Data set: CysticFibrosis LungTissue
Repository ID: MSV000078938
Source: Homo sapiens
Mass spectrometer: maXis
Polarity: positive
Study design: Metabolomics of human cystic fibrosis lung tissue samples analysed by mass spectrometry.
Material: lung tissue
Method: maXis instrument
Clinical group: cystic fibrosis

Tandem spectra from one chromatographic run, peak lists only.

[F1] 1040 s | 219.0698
mz,intensity
219.0711,999
161.0631,450
190.0678,338
139.0535,239
168.0553,215
181.0627,204
126.0448,146
189.0402,144
117.0383,112
95.0226,111
163.0222,108
116.9328,99
146.0394,95
145.0205,92
102.0129,77
159.0501,76
108.0324,75
164.9232,75
198.9335,71
162.9367,65
130.0445,61
194.9125,61
133.0122,60
177.0431,60
207.0622,57
217.1111,57
115.0058,52
98.0170,50
154.0578,48
133.1189,47
170.9563,44
163.0603,43
160.0533,42
147.0490,41
183.9451,41
165.9236,41

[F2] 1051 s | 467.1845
mz,intensity
467.1815,999
233.0696,379
189.0442,200
428.8293,115
277.0923,108
207.0543,99
314.8562,98
251.0803,94
379.1467,91
154.9536,91
388.8633,91
446.8694,87
247.0893,85
359.8653,81
290.8911,77
398.8495,77
335.1398,77
256.0972,76
145.0155,74
303.1196,73
447.8602,72
321.1214,70
392.8258,69
410.8365,68
237.1284,67
259.0825,67
398.8216,67
245.8831,65
359.7768,64
409.1694,62
401.8463,59
367.4532,58
375.7925,58
397.1371,58
430.7378,58
221.0920,57

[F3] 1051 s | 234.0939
mz,intensity
234.0937,999
183.0744,188
205.0916,170
139.0487,139
216.9440,137
161.0652,119
126.0480,91
159.0453,81
212.0734,80
174.0741,79
168.9192,76
191.9422,70
145.0176,69
182.9325,69
158.9334,69
189.0464,67
195.9171,65
164.9237,61
217.9435,60
208.9269,59
104.0350,56
198.9284,56
190.0698,55
183.9287,52
177.9229,49
200.9401,46
146.0442,46
155.9202,46
195.0742,46
182.9110,45
197.9082,45
154.0697,44
209.9473,42
124.0232,42

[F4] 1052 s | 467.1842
mz,intensity
467.1859,999
189.0424,217
233.0706,157
251.0719,137
365.1394,127
145.0154,114
259.0843,113
314.8461,106
207.0616,95
409.1734,91
369.8426,88
359.8720,87
428.8442,79
190.0467,73
321.1184,72
369.3954,72
163.0255,71
410.8233,70
221.0744,69
291.1302,66
393.8257,66
247.0885,65
291.1016,64
332.8600,61
277.1051,60
303.8755,57
412.4676,57
333.3710,56
425.6858,56
203.0684,54
428.1405,53
447.8203,53
450.7954,53
266.8625,50
304.8328,50
431.2040,50

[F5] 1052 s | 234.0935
mz,intensity
234.0934,999
205.0896,326
183.0767,221
216.9375,197
212.0795,175
161.0639,170
139.0503,158
145.0215,144
189.0435,92
146.0338,91
202.9508,85
159.0521,84
225.0916,84
214.9154,73
196.0871,72
203.0700,69
198.9303,66
186.9215,65
163.0283,64
191.9407,64
218.9442,62
152.0614,57
196.9054,54
102.0190,54
178.0687,53
159.9425,51
117.0381,50
155.9251,49
175.0441,49
181.0617,49
109.0477,48
148.0461,48
168.9161,48
195.0185,47
230.9356,47
146.9123,45

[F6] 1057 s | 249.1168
mz,intensity
249.1179,999
233.0701,131
182.9380,85
200.9450,83
161.0626,82
139.0519,69
183.0764,67
163.9523,66
167.0186,56
198.9315,56
172.9671,49
145.9539,48
202.9686,47
223.9268,46
196.9057,45
196.9276,44
132.0611,42
184.9658,42
207.9066,42
174.0695,39
205.1001,38
214.9205,38
216.9420,38
140.9097,37
191.9380,36
230.9439,36
145.0178,33
207.0509,33
167.9128,32
207.9900,31
227.1092,31
224.9173,28

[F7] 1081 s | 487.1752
mz,intensity
487.1770,999
429.1730,494
428.8513,477
446.8638,431
410.8439,343
464.8754,337
430.1680,271
350.8741,235
314.8578,192
465.8727,173
374.8118,170
332.8679,132
431.1573,115
429.8426,110
413.1668,98
467.1630,96
423.8342,93
430.8512,93
412.8402,88
394.8311,85
392.8333,81
438.3925,78
329.1992,77
173.1216,76
426.8354,76
368.8731,74
421.6719,74
460.0019,74
483.2231,74
293.9055,73
429.5176,73
437.2943,73
272.8916,72
129.0985,71
391.3495,69
253.0789,67

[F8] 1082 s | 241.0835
mz,intensity
241.0835,999
190.0706,342
212.0763,331
221.9317,234
203.0762,207
139.0503,178
183.0771,164
161.0655,141
168.0531,141
217.9396,123
233.0718,113
146.0401,102
212.9246,90
208.9200,88
215.9143,85
191.9478,84
218.0874,80
185.9350,79
161.0480,78
175.9476,78
148.0584,76
165.9311,76
178.0265,76
218.1606,76
177.0475,73
181.0583,73
194.9438,73
218.9424,73
221.0621,56
162.9735,48
189.0407,48

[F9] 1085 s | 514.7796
mz,intensity
512.2062,999
513.2656,739
432.2406,702
465.2864,528
443.8156,521
511.2782,521
425.7430,500
227.1422,478
494.9390,478
430.5270,470
199.1013,463
447.8397,463
478.8316,463
227.1756,456
450.8838,456
500.7320,456
513.2228,456
431.9170,449
324.3659,442
359.8518,442
373.8753,434
388.3353,434
460.1888,427
466.8529,427
480.1419,427
486.1328,427
491.1603,427
476.2944,420
500.9011,420
129.1082,413
237.9217,413
289.1698,413
370.2018,413
375.3199,413
422.5045,413
485.7472,413

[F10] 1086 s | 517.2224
mz,intensity
517.2237,999
159.0891,79
348.1561,77
485.5111,76
498.4899,71
199.1754,69
420.3338,68
377.2218,65
344.3164,63
413.7730,63
493.9669,63
130.0674,61
507.4994,61
376.4209,60
419.8693,60
451.4839,60
468.2204,60
387.6815,59
514.5232,59
239.0906,58
418.2617,57
225.1156,55
446.8535,55
459.2473,55
461.9096,55
471.7761,55
431.7534,54
514.7626,54
175.1573,53
346.8072,53
486.2342,53
175.0521,52
480.4859,51
431.9001,50
490.8755,50
201.1303,48

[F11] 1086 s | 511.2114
mz,intensity
511.2074,999
509.1602,262
129.1003,129
227.1784,124
234.0717,122
377.2249,113
233.0686,101
393.8219,101
408.8300,98
412.8434,98
403.1180,97
449.5345,93
435.8485,91
309.1522,89
428.9943,89
359.8522,87
387.2004,87
321.1211,84
388.1320,84
440.1298,84
343.8517,83
346.0746,83
425.7886,83
462.4823,83
456.1765,82
481.8210,82
489.7959,82
492.4658,82
372.7004,80
405.3483,80
467.2444,80
456.8256,79
189.0378,73
367.1272,72
207.0599,69
190.0437,68

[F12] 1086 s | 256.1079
mz,intensity
256.1073,999
234.9522,383
198.9287,377
216.9335,337
205.0946,213
139.0499,173
183.0704,140
225.0958,136
140.9159,133
203.0799,127
214.9194,122
212.9188,110
218.9378,110
182.9406,104
158.9229,100
217.9469,99
231.9332,95
189.0450,94
160.0607,92
199.9273,91
178.9347,90
181.0614,86
218.0960,85
104.0269,82
161.9552,82
115.0114,81
215.9405,81
233.0750,81
233.9340,80
236.9470,80
150.0437,77
103.0760,76
163.0280,76
146.0399,74
177.9389,74
161.0625,73

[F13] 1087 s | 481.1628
mz,intensity
481.1649,999
233.0732,222
423.1636,157
189.0403,102
221.0691,101
339.1640,99
379.1723,79
425.8461,78
478.9324,78
234.0665,77
318.9177,77
369.3613,77
346.9591,76
372.0636,75
459.3369,73
310.9095,72
373.8604,72
351.3723,71
426.8395,71
453.1838,71
291.1147,70
336.9161,70
396.8401,70
419.8327,70
159.0320,69
440.9519,69
452.5284,66
335.1190,59
469.1736,48
420.1474,47
251.0817,46

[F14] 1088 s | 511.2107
mz,intensity
511.2118,999
233.0692,229
145.0205,141
509.1624,125
379.1635,106
189.0520,101
251.0858,95
492.8373,92
484.7012,89
259.0850,88
437.8556,84
293.1799,79
372.1672,78
481.5288,78
129.1025,77
311.8742,77
408.1028,77
277.0899,76
321.1107,76
397.8348,76
425.8954,76
384.2215,73
439.8213,73
430.2183,71
456.3354,71
176.8004,70
178.0715,70
457.9149,70
352.2113,69
412.8678,69
493.9362,69
396.8520,68
502.9193,67
100.9906,66
368.0909,66
442.1425,66

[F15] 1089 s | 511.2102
mz,intensity
511.2133,999
277.0967,224
233.0680,175
189.0379,170
409.1624,106
321.1226,103
129.1045,102
207.0704,92
203.0621,87
251.0759,81
479.7152,76
235.1299,74
387.4271,70
401.7896,69
435.4747,69
448.6578,69
461.1832,69
395.8383,68
448.2410,68
199.0985,67
249.1425,67
365.1405,67
423.1301,67
324.0860,66
408.8377,66
415.8376,66
479.4671,66
288.8353,65
343.2177,65
432.7964,65
447.8412,65
457.7995,65
313.8677,63
104.0754,62
145.0173,62
353.0023,62

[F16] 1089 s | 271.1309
mz,intensity
271.1310,999
233.0679,198
189.0456,189
207.0493,149
161.0687,109
191.9325,85
204.9147,79
249.1217,79
145.0215,69
174.0756,64
269.0876,61
52.0238,60
183.0868,56
253.9286,55
210.9332,54
225.0528,53
228.9406,53
196.0860,52
260.9150,52
214.9175,50
247.9856,46
158.9231,41
234.0723,39
228.8960,35

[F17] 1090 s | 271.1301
mz,intensity
271.1308,999
233.0712,142
189.0446,93
183.0779,89
205.0917,78
161.0656,74
145.0157,72
207.0531,59
227.1125,55
139.0555,51
218.1055,49
214.9176,48
234.0728,47
213.0434,46
224.9052,45
251.0809,45
210.9506,40
239.9460,40
250.1289,40
236.9263,37
196.0785,37
230.9358,36
213.9229,35
148.0728,34
248.9315,34
249.1176,33
221.9235,33
234.9553,31
248.9068,29
235.0793,28
260.9175,28
146.0247,26
233.8913,25
242.8944,25
252.0816,24

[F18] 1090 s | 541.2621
mz,intensity
541.2632,999
428.8518,280
410.8477,221
464.8741,205
498.9901,197
446.8634,181
498.4886,181
487.2078,102
508.0106,100
350.8867,93
374.8179,92
448.8414,91
456.4354,89
481.4719,88
392.8316,87
465.8230,85
362.3984,84
464.7852,84
375.1260,83
390.3441,83
419.8814,83
314.8669,82
317.1307,82
477.2411,82
497.2419,82
454.9670,79
509.9834,79
332.8714,78
410.4554,78
455.2427,78
407.7894,76
470.2271,76
454.9288,75
507.4958,75
110.9807,74
169.1037,74

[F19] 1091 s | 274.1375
mz,intensity
234.9503,999
216.9417,975
198.9295,678
274.1395,554
272.1312,320
257.9665,261
252.9636,216
217.9398,157
180.9508,152
271.1287,125
140.9107,115
212.9206,115
184.0770,108
235.9481,108
214.9187,89
194.0786,88
167.9063,83
222.9671,81
231.9435,79
250.1257,79
253.0552,78
191.1182,76
233.9043,76
225.8887,74
253.0931,74
194.9168,69
199.9252,66
236.0182,66
224.9009,64
233.0775,63
234.0848,63
158.9276,61
215.9194,60
209.9396,58
189.0436,55
232.9061,54

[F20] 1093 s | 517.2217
mz,intensity
517.2271,999
498.4851,106
120.0781,92
303.0576,73
418.4762,73
515.2079,73
276.8889,71
466.9382,69
469.1402,69
496.8995,69
405.2112,68
450.4400,68
461.1738,68
428.3511,67
451.1153,67
477.9112,67
480.5050,67
259.0728,61
488.1610,58
286.8931,56
459.8067,56
209.0722,53

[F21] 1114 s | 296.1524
mz,intensity
296.1537,999
214.9167,296
232.9262,180
167.9862,105
269.9045,92
223.8854,82
200.9008,80
231.9163,80
210.8929,79
270.9233,77
220.1058,76
254.8960,75
260.2594,75
238.9227,74
271.9366,74
269.9274,72
211.0402,71
258.9104,70
215.9135,69
242.8931,61
259.9073,61
276.9451,59
260.9206,55
250.9384,54
257.2504,54
294.1489,54
236.9066,50

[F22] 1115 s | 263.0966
mz,intensity
263.0991,999
234.0933,253
225.0930,195
212.0794,192
146.0397,169
261.1218,160
161.0643,151
181.0633,124
190.0640,115
205.0893,113
189.0416,107
115.0085,105
240.0934,104
252.9115,102
145.0153,101
244.9371,92
180.9448,82
242.9405,81
204.9291,72
206.9134,70
102.0172,69
183.0780,69
130.0442,68
140.0538,68
247.9080,68
197.1484,67
214.9164,67
133.0318,66
164.9647,66
216.9145,66
233.0675,66
180.9081,65
259.9293,65
250.9536,64
261.1808,64
203.0681,63

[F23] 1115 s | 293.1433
mz,intensity
293.1468,999
233.0697,218
183.0817,163
189.0449,160
233.9098,134
261.9089,131
277.0943,128
197.8989,121
161.0691,120
269.9180,120
249.1137,109
197.9373,104
271.1014,99
258.2461,90
260.8909,90
216.8815,89
275.2547,89
254.9216,88
260.9117,88
246.2144,86
174.0688,85
252.9131,85
275.9445,82
162.0742,81
218.8954,81
167.9271,79
191.8804,79
242.8926,74
271.1315,72
191.0375,70
240.1229,70
287.1418,68
276.9200,64
243.9342,63
246.9424,60
163.0299,58

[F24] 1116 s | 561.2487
mz,intensity
561.2476,999
507.4728,83
430.4246,76
387.0987,68
265.1120,65
458.1065,65
404.1047,62
471.7289,62
532.7795,60
334.1050,56
541.1916,56
353.1517,55
443.1490,52
151.0351,50
223.1183,42
239.0856,41
448.8748,39

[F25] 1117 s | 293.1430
mz,intensity
293.1440,999
271.1324,105
276.9036,85
183.0803,81
261.9141,77
249.1191,76
233.0639,54
145.0138,49
260.9067,48
269.2750,45
161.0770,44
203.9162,44
174.0644,43
254.0782,43
262.1265,43
264.9051,43
268.8934,43
176.0032,42
284.9065,42
139.0464,41
263.2607,41
216.9118,40
263.9095,40
269.9271,40
251.9148,37
277.0977,37
189.0453,34
197.8949,34
249.8965,34
291.1079,33
233.9015,32
252.9012,32
134.9414,32
272.9252,31
290.8922,31
251.0722,29

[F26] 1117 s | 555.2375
mz,intensity
555.2410,999
553.1802,154
277.0971,137
517.8215,105
447.8128,92
444.8099,91
494.1268,91
495.7101,91
356.8346,82
491.4436,82
526.3112,82
301.9075,81
419.4138,81
313.8508,80
397.7718,80
404.9808,80
388.8262,78
516.8034,78
392.1418,77
393.8562,76
428.3899,74
507.4374,73
552.1664,73
341.3932,67
379.1670,64
457.8571,64
233.0731,63
189.0436,60
536.7924,54
247.0854,51
467.2060,50
454.1925,49

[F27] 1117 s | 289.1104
mz,intensity
289.1127,999
233.0681,155
277.0985,142
221.0746,88
204.8825,83
219.0780,78
197.0202,77
189.0436,75
229.9258,75
247.9226,75
272.9050,75
242.9131,73
281.8811,72
257.0624,70
252.9309,69
270.9549,69
212.9127,67
257.8985,66
230.8973,62
207.0559,61
163.0226,60
145.0181,55
268.9347,53
273.8926,53
261.0348,52
234.0815,50
250.9081,50
166.9253,47
246.9350,47

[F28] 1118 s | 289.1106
mz,intensity
289.1118,999
233.0666,150
145.0125,132
189.0408,85
247.0787,74
257.9395,70
205.1100,65
245.8837,63
223.9301,62
166.9315,61
277.1842,59
231.0574,57
192.0236,56
224.9308,56
270.8690,56
237.8727,54
217.9417,53
193.9442,52
163.0263,49
259.0882,48
222.9123,47
252.9233,46
207.0538,45
203.0594,44
234.0686,43
277.0960,43
221.0471,41
232.0657,41
251.0652,41
216.9432,38

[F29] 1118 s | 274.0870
mz,intensity
234.9517,999
216.9419,672
198.9319,602
257.9692,310
274.0908,300
180.9449,240
230.9327,165
235.9521,152
233.9026,146
260.9190,128
258.9578,126
247.0864,116
159.0307,115
252.9552,114
239.9561,106
214.9161,105
176.9379,96
194.9097,93
177.1133,92
233.0672,86
244.9298,84
251.0737,84
260.0735,84
192.9117,82
238.9153,82
261.9301,80
199.9415,79
198.8912,74
134.1231,73
203.0546,73
234.8846,73
189.0426,72
218.9324,70
252.9279,70
248.9396,68
186.9242,65

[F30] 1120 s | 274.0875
mz,intensity
216.9414,999
234.9502,695
198.9308,608
274.0886,464
180.9441,300
230.9323,243
252.9574,208
257.9667,172
235.9525,154
217.9447,150
242.9068,139
152.9506,131
162.9386,129
252.9225,125
134.9462,122
199.9260,117
214.9169,115
248.9355,114
239.9550,111
218.9422,110
140.9175,109
212.9175,103
158.9308,98
234.9127,90
223.9187,89
158.9058,88
166.0361,88
233.0669,88
127.9426,86
260.9134,86
221.9267,85
251.8990,85
161.0627,82
185.8967,82
199.9663,82
236.9446,77

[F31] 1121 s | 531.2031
mz,intensity
531.2039,999
473.1948,657
474.1929,243
474.8248,218
492.8308,137
456.8221,118
452.7863,116
446.8033,111
134.9872,102
422.7928,98
479.1370,98
416.8361,94
511.1845,94
193.0968,88
374.1528,87
423.7770,87
442.1426,87
498.9727,87
452.8962,86
321.8321,84
273.0394,83
438.8162,83
414.8739,79
282.8931,78
409.3168,78
473.5441,78
472.8090,77
492.2897,77
287.8635,75
437.0948,75
472.7657,75
506.8078,75
426.1704,74
428.8702,74
459.5629,74
462.2646,74

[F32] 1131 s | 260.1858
mz,intensity
260.1855,999
234.9499,592
216.9399,383
198.9277,363
201.1095,315
212.9232,235
200.9262,186
217.9326,168
226.9257,153
236.9550,138
248.9303,131
221.9293,124
194.9108,120
257.9554,113
218.9319,106
196.9214,96
123.9336,95
248.9556,93
226.8669,92
233.9005,89
225.9212,88
89.9171,83
203.0821,83
107.9606,82
158.9999,82
142.0535,81
161.0558,81
187.9489,81
235.9695,79
243.9950,79
124.9748,74
201.1679,72
199.9231,69
244.9320,68
144.9092,67
140.9189,65

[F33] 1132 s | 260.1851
mz,intensity
260.1866,999
198.9296,348
216.9394,323
234.9520,268
201.1112,246
194.9115,191
217.9422,93
235.9461,91
199.9229,85
226.9229,85
97.9590,83
180.9195,82
218.9375,82
166.9032,80
208.9253,79
203.1217,76
210.9160,71
144.0952,70
251.8991,68
244.9349,65
236.9487,64
162.9346,61
164.9263,60
230.9277,56
174.9431,56
250.8872,55
222.0626,54
252.9678,53
215.8908,52
198.8743,52
175.9502,50
187.8843,50
204.9135,50
176.8849,48
239.9285,48
254.9448,46

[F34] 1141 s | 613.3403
mz,intensity
613.3406,999
556.7614,29
129.0998,27
523.1376,26
498.8271,26
455.7149,26
574.7369,25
554.3929,23
534.8152,23
249.0993,23
392.8235,23
480.8104,23
548.7678,23
515.9102,22
535.7076,22
440.7316,21
520.8348,21
442.8335,21
510.7573,21
528.1787,21
550.0528,21
95.0638,21
561.7192,21
550.7698,18
516.8091,18
449.8197,15

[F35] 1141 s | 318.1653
mz,intensity
318.1650,999
259.9106,85
315.6667,79
231.8841,71
316.1637,71
136.9586,70
197.9059,70
241.9478,69
291.9190,68
213.8888,66
204.8797,65
273.9003,64
276.9044,62
256.9180,61
261.9224,61
249.9100,58
290.8943,58
297.8923,57
234.0751,56
215.8839,55
294.9131,54
233.8923,48
240.8938,48
286.9274,47

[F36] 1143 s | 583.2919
mz,intensity
583.2953,999
525.2960,162
110.0698,65
568.1549,65
352.8690,56
500.7853,56
410.8541,56
420.3103,55
405.3573,54
462.3851,54
456.4663,52
490.7787,51
419.8349,49
477.7898,49
241.2582,49
365.8439,49
392.8353,49
421.7748,49
497.4560,49
349.1927,48
407.8708,48
458.4946,48
400.8390,46
470.8191,46
485.7923,46
526.2957,46
536.2645,46
428.0612,45
485.4860,45
486.8142,45
315.3321,45
389.9917,45
478.1462,45
159.0874,43
492.7913,43
487.2871,41

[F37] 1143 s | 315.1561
mz,intensity
315.1555,999
293.1446,449
276.9097,285
290.9146,275
161.0637,242
196.0867,235
233.0735,222
156.8952,204
285.9211,184
259.8958,179
189.0493,166
231.9117,161
254.9125,161
266.0680,161
313.1330,159
278.1455,154
259.0299,151
299.9167,151
249.9032,149
287.2336,149
312.9102,146
264.8795,144
269.9464,144
300.9068,144
254.8756,136
271.1357,136
294.9188,131
274.9207,126
271.9375,121
251.9077,116
255.9248,108
291.8802,108
278.9023,106
280.8913,103
258.8925,101

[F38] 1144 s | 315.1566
mz,intensity
315.1552,999
294.9276,184
312.9290,164
276.9018,145
213.8873,137
230.8976,129
272.8856,129
277.9139,129
287.9346,129
218.1089,127
144.8324,125
251.9090,123
289.9419,123
292.8867,121
281.0806,119
165.9852,115
251.0830,115
214.9633,111
276.8669,111
278.9781,111
183.0697,106
278.9201,96
297.8973,96
134.9382,94
294.9822,90
233.0665,86
258.8983,84
290.9171,84
248.8973,80
281.9128,78

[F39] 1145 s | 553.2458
mz,intensity
553.2459,999
495.2477,281
496.2459,96
437.2404,85
438.2454,80
480.7838,75
453.5399,72
521.4243,72
475.7969,71
392.8587,70
518.4777,69
535.8221,69
550.9573,69
443.8000,67
469.1379,67
214.1101,66
340.8948,66
517.7673,66
514.8130,65
461.8369,60
510.5020,59
428.8555,49
521.7807,44

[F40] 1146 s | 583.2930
mz,intensity
583.2929,999
525.2872,152
526.2903,47
527.2756,19
527.3043,17
345.1505,10
525.4050,10
464.8747,10
473.0852,9
542.2970,9
495.7910,8
480.1292,8
383.2010,8
392.8224,8
526.3705,8
491.3589,8
561.0252,7
212.9563,7
409.8032,7
510.1495,7
556.8703,7
436.7329,7
512.9058,7
276.3109,7
357.0818,7
525.8530,7
342.1359,7
427.2090,7
449.8126,7
499.4513,7
351.9872,6
449.2983,6
525.1988,6
329.1718,6
481.2555,6
507.2569,5
